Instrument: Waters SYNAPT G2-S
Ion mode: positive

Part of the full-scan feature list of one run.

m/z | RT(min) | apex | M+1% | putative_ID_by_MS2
291.120 | 6.29 | 2.4e4 | - |
205.159 | 6.29 | 1.4e4 | - |
189.090 | 6.29 | 1.4e4 | - |
131.086 | 6.29 | 1.3e4 | - |
281.173 | 6.29 | 1.2e4 | - |
297.167 | 6.29 | 1.2e4 | - |
149.096 | 6.29 | 1.0e4 | - |
449.177 | 6.29 | 9.2e3 | - |
399.200 | 6.29 | 8.8e3 | - |
385.146 | 6.29 | 8.2e3 | - |
479.186 | 6.29 | 8.1e3 | - |
187.148 | 6.29 | 7.0e3 | - |
215.143 | 6.29 | 7.0e3 | - |
283.206 | 6.29 | 6.8e3 | - |
381.190 | 6.29 | 6.7e3 | - |
429.173 | 6.29 | 6.2e3 | - |
203.180 | 6.29 | 5.7e3 | - |
553.260 | 6.29 | 5.4e3 | - |
139.112 | 6.29 | 4.9e3 | - |
219.102 | 6.35 | 3.1e6 | - | C13H15O3+
259.094 | 6.35 | 2.7e6 | - | C13H16NaO4+
191.107 | 6.35 | 2.1e6 | - | C12H15O2+
145.101 | 6.35 | 6.9e5 | 10 |
117.070 | 6.35 | 3.2e5 | 11 |
173.096 | 6.35 | 3.0e5 | - |
274.144 | 6.35 | 2.6e5 | - |
163.075 | 6.35 | 2.2e5 | - |
563.245 | 6.35 | 1.9e5 | - |
411.162 | 6.35 | 1.4e5 | - |
115.054 | 6.35 | 1.1e5 | - |
155.086 | 6.35 | 8.9e4 | - |
177.128 | 6.35 | 6.5e4 | - |
107.049 | 6.35 | 5.1e4 | - |
128.062 | 6.35 | 4.9e4 | - |
119.086 | 6.35 | 3.0e4 | - |
235.131 | 6.35 | 3.0e4 | - |
129.069 | 6.35 | 2.7e4 | - |
130.077 | 6.35 | 2.0e4 | - |
116.060 | 6.35 | 1.9e4 | - |
189.055 | 6.35 | 1.8e4 | - |
143.085 | 6.35 | 1.8e4 | 11 |
153.070 | 6.35 | 1.6e4 | - |
168.081 | 6.35 | 1.5e4 | - |
354.227 | 6.35 | 1.5e4 | - |
105.070 | 6.35 | 1.3e4 | - |
152.063 | 6.35 | 1.0e4 | - |
299.200 | 6.35 | 8.7e3 | - |
135.081 | 6.35 | 8.2e3 | - |
269.190 | 6.35 | 7.3e3 | - |
118.065 | 6.35 | 6.9e3 | - |
317.211 | 6.35 | 6.4e3 | - |
141.070 | 6.35 | 5.8e3 | - |
195.138 | 6.35 | 5.6e3 | - |
398.254 | 6.35 | 5.4e3 | - |
281.136 | 6.35 | 5.4e3 | - |
133.101 | 6.35 | 5.2e3 | - |
319.163 | 6.35 | 4.9e3 | - |
491.151 | 6.43 | 1.0e5 | - |
358.258 | 6.43 | 9.7e4 | 18 |
365.120 | 6.43 | 5.1e4 | 17 |
412.283 | 6.43 | 2.5e4 | - |
430.294 | 6.43 | 1.9e4 | - |
253.195 | 6.43 | 1.8e4 | - |
271.206 | 6.43 | 1.7e4 | 21 |
121.101 | 6.43 | 1.5e4 | - |
505.239 | 6.43 | 7.6e3 | - |
159.117 | 6.49 | 8.5e4 | 12 |
355.262 | 6.49 | 2.0e4 | 25 |
241.144 | 6.49 | 1.7e4 | - |
373.273 | 6.49 | 1.2e4 | 24 |
477.194 | 6.49 | 7.5e3 | - |
204.087 | 6.49 | 5.6e3 | - |
305.173 | 6.49 | 5.1e3 | - |
435.197 | 6.57 | 5.0e4 | - |
344.243 | 6.57 | 4.9e4 | - |
413.177 | 6.57 | 3.5e4 | 21 |
201.164 | 6.57 | 2.6e4 | - |
336.216 | 6.57 | 2.6e4 | 19 |
400.268 | 6.57 | 2.4e4 | - |
199.021 | 6.57 | 1.9e4 | - |
503.223 | 6.57 | 1.3e4 | 28 |
219.174 | 6.57 | 1.3e4 | - |
237.185 | 6.57 | 1.1e4 | - |
237.148 | 6.57 | 1.1e4 | - |
453.172 | 6.57 | 9.0e3 | - |
395.205 | 6.57 | 7.5e3 | - |
287.200 | 6.57 | 7.0e3 | - |
377.194 | 6.57 | 6.5e3 | - |
389.119 | 6.57 | 6.2e3 | - |
233.117 | 6.57 | 5.5e3 | - |
231.141 | 6.63 | 1.6e5 | - |
135.117 | 6.63 | 4.8e4 | - |
421.146 | 6.63 | 2.2e4 | - |
465.246 | 6.63 | 2.0e4 | - |
439.193 | 6.63 | 1.3e4 | 20 |
107.086 | 6.63 | 9.1e3 | - |
391.209 | 6.63 | 8.7e3 | - |
355.136 | 6.63 | 7.2e3 | - |
293.173 | 6.63 | 5.0e3 | - |
344.188 | 6.63 | 4.9e3 | - |
163.076 | 6.71 | 5.9e4 | - |
205.122 | 6.71 | 5.6e4 | - |
451.193 | 6.71 | 5.4e4 | - |
107.049 | 6.71 | 1.6e4 | - |
549.264 | 6.71 | 1.1e4 | - |
551.281 | 6.71 | 5.3e3 | - |
356.243 | 6.77 | 1.0e5 | 19 |
459.219 | 6.77 | 5.6e4 | - | C20H36NaO10+
535.249 | 6.77 | 3.5e4 | 30 |
402.284 | 6.77 | 2.1e4 | - |
204.087 | 6.77 | 1.8e4 | - |
453.208 | 6.77 | 1.3e4 | - |
326.232 | 6.77 | 7.3e3 | - |
279.157 | 6.77 | 6.8e3 | - |
207.174 | 6.77 | 6.6e3 | - |
189.164 | 6.77 | 5.6e3 | - |
317.136 | 6.77 | 4.8e3 | - |
314.233 | 6.83 | 9.9e5 | 16 |
255.159 | 6.83 | 3.8e4 | - |
355.262 | 6.83 | 1.5e4 | - |
217.159 | 6.83 | 5.4e3 | - |
384.274 | 6.83 | 4.9e3 | - |
318.173 | 6.83 | 4.9e3 | - |
358.258 | 6.91 | 1.5e6 | 18 |
567.203 | 6.91 | 2.4e5 | 23 |
351.179 | 6.91 | 8.0e4 | 28 |
229.125 | 6.91 | 5.6e4 | - |
291.159 | 6.91 | 5.4e4 | - |
257.157 | 6.91 | 4.3e4 | - |
453.172 | 6.91 | 3.9e4 | - |
237.149 | 6.91 | 3.7e4 | - |
425.213 | 6.91 | 3.0e4 | - |
485.234 | 6.91 | 1.9e4 | - |
583.177 | 6.91 | 1.9e4 | 24 |
521.270 | 6.91 | 1.4e4 | - |
391.171 | 6.91 | 1.2e4 | - |
357.278 | 6.91 | 1.1e4 | - |
562.247 | 6.91 | 7.8e3 | - |
321.167 | 6.91 | 7.1e3 | - |
403.135 | 6.97 | 3.6e5 | 18 |
159.117 | 6.97 | 3.9e4 | - |
363.143 | 6.97 | 3.3e4 | - |
382.258 | 6.97 | 3.0e4 | - |
137.133 | 6.97 | 2.6e4 | - |
257.226 | 6.97 | 1.2e4 | - |
537.263 | 6.97 | 8.5e3 | - |
205.122 | 6.97 | 8.0e3 | - |
163.075 | 6.97 | 5.4e3 | - |
209.117 | 7.06 | 1.5e5 | - |
255.211 | 7.06 | 7.7e4 | 21 |
489.244 | 7.06 | 7.2e4 | - |
441.208 | 7.06 | 4.9e4 | - |
369.151 | 7.06 | 1.9e4 | - |
273.221 | 7.06 | 1.7e4 | - |
265.178 | 7.06 | 7.8e3 | - |
479.224 | 7.06 | 7.0e3 | - |
215.179 | 7.06 | 5.7e3 | - |
199.148 | 7.06 | 5.0e3 | - |
328.248 | 7.12 | 1.1e5 | 18 |
340.248 | 7.12 | 2.2e4 | 37 |
437.213 | 7.12 | 1.4e4 | - |
409.149 | 7.12 | 1.0e4 | - |
365.159 | 7.20 | 1.6e6 | 18 |
161.133 | 7.20 | 1.3e6 | 10 | C12H17+
414.299 | 7.20 | 9.0e4 | 26 |
119.086 | 7.20 | 8.0e4 | 9 |
229.120 | 7.20 | 4.8e4 | 16 |
207.138 | 7.20 | 3.1e4 | - |
105.070 | 7.20 | 3.0e4 | - |
141.018 | 7.20 | 2.7e4 | - |
159.029 | 7.20 | 2.3e4 | - |
432.310 | 7.20 | 1.8e4 | - |
201.127 | 7.20 | 1.8e4 | - |
117.070 | 7.20 | 1.4e4 | - |
203.143 | 7.20 | 1.4e4 | - |
319.153 | 7.20 | 1.2e4 | - |
115.054 | 7.20 | 9.6e3 | - |
400.196 | 7.20 | 9.6e3 | - |
224.164 | 7.20 | 8.4e3 | - |
173.132 | 7.20 | 6.6e3 | - |
405.151 | 7.26 | 6.3e5 | 18 |
787.312 | 7.26 | 7.9e4 | 38 |
513.265 | 7.26 | 6.9e4 | - |
421.124 | 7.26 | 4.0e4 | 19 |
443.224 | 7.26 | 2.3e4 | 24 |
402.142 | 7.26 | 1.7e4 | 47 |
593.222 | 7.26 | 1.3e4 | - |
391.171 | 7.26 | 1.1e4 | - |
314.127 | 7.26 | 7.1e3 | - |
519.254 | 7.26 | 4.8e3 | 36 |
342.263 | 7.32 | 2.9e4 | 23 |
387.141 | 7.32 | 1.0e4 | - |
427.133 | 7.32 | 9.1e3 | 18 |
211.062 | 7.32 | 8.6e3 | - |
455.224 | 7.32 | 7.9e3 | - |
359.182 | 7.46 | 1.8e4 | - |
485.267 | 7.46 | 5.0e3 | - |
288.290 | 7.60 | 2.1e4 | - |
209.117 | 7.68 | 9.9e4 | - |
251.102 | 8.07 | 4.1e5 | - |
161.133 | 8.07 | 2.5e4 | - |
260.094 | 8.07 | 2.2e4 | - |
119.085 | 8.07 | 5.8e3 | - |
471.234 | 8.07 | 5.4e3 | - |
337.104 | 8.15 | 4.9e3 | - |
359.240 | 8.26 | 1.1e4 | 20 |
332.331 | 8.40 | 4.7e4 | - |
139.988 | 8.48 | 6.0e3 | - |
365.135 | 8.67 | 5.6e4 | - |
395.239 | 8.73 | 6.9e3 | - |
335.125 | 8.81 | 9.2e3 | - |
351.099 | 8.81 | 5.7e3 | - |
301.141 | 8.86 | 3.2e4 | - |
713.404 | 8.86 | 5.6e3 | - |
639.404 | 9.08 | 8.2e3 | - |
727.458 | 9.08 | 7.1e3 | - |
283.224 | 9.08 | 4.9e3 | - |
419.275 | 9.14 | 1.4e4 | - |
341.266 | 9.42 | 5.8e4 | 15 |
297.239 | 9.42 | 4.3e4 | 16 |
385.292 | 9.42 | 3.9e4 | - |
429.317 | 9.42 | 2.7e4 | - |
473.343 | 9.42 | 5.4e3 | - |
144.102 | 9.56 | 6.3e3 | - |
311.255 | 9.61 | 6.4e4 | 17 |
355.281 | 9.61 | 2.0e4 | 18 |
327.229 | 9.61 | 5.2e3 | - |
170.097 | 9.81 | 7.3e3 | - |
325.271 | 9.89 | 1.1e4 | - |
550.627 | 9.89 | 6.7e3 | - |
413.265 | 10.55 | 1.6e4 | 24 |
429.239 | 10.55 | 1.5e4 | 27 |
610.182 | 10.74 | 1.0e4 | 45 |
631.112 | 10.74 | 6.2e3 | 56 |
701.408 | 11.29 | 6.4e3 | - |
557.093 | 12.68 | 2.0e4 | 44 |
536.163 | 12.68 | 6.5e3 | - |
124.087 | 13.14 | 2.1e4 | 6 |
103.956 | 13.20 | 7.8e3 | - |
102.128 | 13.20 | 7.1e3 | - |
258.899 | 13.28 | 8.9e3 | - |
371.162 | 13.28 | 7.7e3 | - |
684.202 | 13.28 | 7.0e3 | 65 |
387.136 | 13.28 | 6.7e3 | 25 |
226.952 | 13.28 | 5.6e3 | - |
230.140 | 13.34 | 8.9e3 | - |
165.114 | 13.34 | 6.5e3 | - |
247.166 | 13.40 | 5.3e3 | - |
118.086 | 13.40 | 5.0e3 | - |
125.986 | 13.48 | 8.0e3 | - |
184.885 | 13.54 | 5.4e3 | - |
133.929 | 13.54 | 5.3e3 | - |
113.964 | 13.67 | 2.1e4 | 4 |
141.959 | 13.67 | 6.7e3 | - |
137.988 | 13.81 | 2.0e4 | 8 |
190.933 | 13.81 | 7.4e3 | - |
